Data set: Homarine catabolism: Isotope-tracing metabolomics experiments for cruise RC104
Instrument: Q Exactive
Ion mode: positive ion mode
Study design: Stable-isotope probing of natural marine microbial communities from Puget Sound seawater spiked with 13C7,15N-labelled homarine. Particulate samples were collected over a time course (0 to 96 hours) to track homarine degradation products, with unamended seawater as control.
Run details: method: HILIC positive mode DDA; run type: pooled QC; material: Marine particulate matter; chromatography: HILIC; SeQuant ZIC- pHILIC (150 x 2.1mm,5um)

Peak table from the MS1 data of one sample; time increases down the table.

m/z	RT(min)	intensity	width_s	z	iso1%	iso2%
390.939	19.09	8.2e3	7	-	-	-
268.977	19.09	8.0e3	14	-	-	-
201.001	19.09	7.8e3	18	-	-	-
142.048	19.11	2.0e4	11	-	-	-
181.994	19.11	1.0e4	37	-	-	-
229.950	19.11	7.8e3	21	-	-	-
164.612	19.11	7.8e3	14	-	-	-
240.014	19.11	7.6e3	14	-	-	-
91.055	19.13	1.4e4	33	-	-	-
123.066	19.13	1.2e4	63	-	-	-
165.064	19.16	5.8e4	46	-	-	-
454.960	19.16	1.2e4	83	-	-	-
368.957	19.16	1.1e4	44	-	-	-
88.113	19.16	7.6e3	24	-	-	-
89.060	19.18	9.3e3	137	-	-	-
112.051	19.18	8.6e3	37	-	-	-
142.048	19.20	2.2e4	9	-	-	-
123.394	19.20	1.4e4	17	-	-	-
229.072	19.20	8.9e3	51	-	-	-
133.097	19.23	1.1e4	100	-	-	-
253.952	19.23	9.2e3	27	-	-	-
109.101	19.23	8.8e3	37	-	-	-
340.267	19.25	1.5e4	101	-	-	-
319.114	19.25	1.1e4	37	-	-	-
215.145	19.25	9.8e3	17	-	-	-
101.108	19.25	8.2e3	31	-	-	-
151.131	19.25	8.0e3	34	-	-	-
127.017	19.27	7.7e3	23	-	-	-
245.020	19.27	7.5e3	11	-	-	-
123.049	19.30	4.0e4	48	-	-	-
198.009	19.30	3.2e4	20	-	-	-
142.048	19.32	2.2e4	7	-	-	-
81.521	19.35	9.5e3	88	-	-	-
226.180	19.35	9.1e3	20	-	-	-
290.269	19.35	8.7e3	27	-	-	-
223.050	19.35	8.1e3	27	-	-	-
127.087	19.37	1.0e4	63	-	-	-
289.000	19.39	9.5e3	81	-	-	-
142.123	19.39	9.4e3	24	-	-	-
215.086	19.42	5.8e4	7	-	-	-
309.954	19.42	9.2e3	90	-	-	-
142.048	19.44	2.0e4	7	-	-	-
558.917	19.44	8.6e3	36	-	-	-
95.019	19.44	8.4e3	19	-	-	-
73.532	19.47	5.4e4	46	-	-	-
184.032	19.47	9.6e3	55	-	-	-
197.995	19.47	8.3e3	20	-	-	-
187.108	19.49	1.0e4	125	-	-	-
226.024	19.49	9.0e3	34	-	-	-
198.009	19.51	3.8e4	12	-	-	-
132.966	19.51	1.4e4	106	-	-	-
183.081	19.51	1.2e4	53	-	-	-
127.098	19.54	3.3e4	40	-	-	-
319.115	19.54	1.2e4	13	-	-	-
74.531	19.54	9.3e3	130	-	-	-
238.115	19.54	8.0e3	30	-	-	-
119.040	19.56	3.9e4	61	-	-	-
130.098	19.56	2.2e4	40	-	-	-
123.016	19.56	1.2e4	20	-	-	-
214.069	19.56	1.2e4	16	-	-	-
384.402	19.56	8.6e3	16	-	-	-
290.269	19.56	8.4e3	13	-	-	-
126.020	19.56	7.7e3	19	-	-	-
112.087	19.58	1.2e4	88	-	-	-
131.082	19.61	8.1e3	17	-	-	-
259.020	19.63	1.3e4	44	-	-	-
163.075	19.63	8.0e3	41	-	-	-
663.861	19.66	1.2e4	74	-	-	-
66.035	19.66	1.2e4	68	-	-	-
260.997	19.66	8.7e3	53	-	-	-
176.116	19.66	8.0e3	30	-	-	-
316.995	19.66	7.9e3	23	-	-	-
164.053	19.68	1.5e4	11	-	-	-
123.031	19.71	3.4e4	26	-	-	-
198.009	19.71	2.9e4	28	-	-	-
142.048	19.71	2.0e4	13	-	-	-
123.394	19.71	1.7e4	19	-	-	-
234.185	19.71	1.1e4	236	-	-	-
105.074	19.71	1.1e4	47	-	-	-
229.199	19.71	9.4e3	87	-	-	-
122.688	19.73	1.7e4	36	-	-	-
191.957	19.75	8.1e3	13	-	-	-
222.952	19.75	8.0e3	40	-	-	-
642.887	19.77	9.0e3	53	-	-	-
101.108	19.77	8.7e3	27	-	-	-
253.952	19.77	8.4e3	17	-	-	-
140.017	19.80	1.2e4	88	-	-	-
101.053	19.80	8.2e3	8	-	-	-
284.197	19.82	1.6e4	146	-	-	-
186.944	19.82	1.2e4	43	-	-	-
169.047	19.82	1.0e4	72	-	-	-
178.122	19.82	8.9e3	28	-	-	-
230.084	19.82	8.9e3	21	-	-	-
202.040	19.82	8.2e3	58	-	-	-
128.953	19.85	2.5e4	11	-	-	-
319.115	19.85	1.1e4	16	-	-	-
100.051	19.85	9.1e3	41	-	-	-
308.957	19.85	8.1e3	9	-	-	-
156.077	19.87	1.6e4	70	-	-	-
504.912	19.87	8.7e3	56	-	-	-
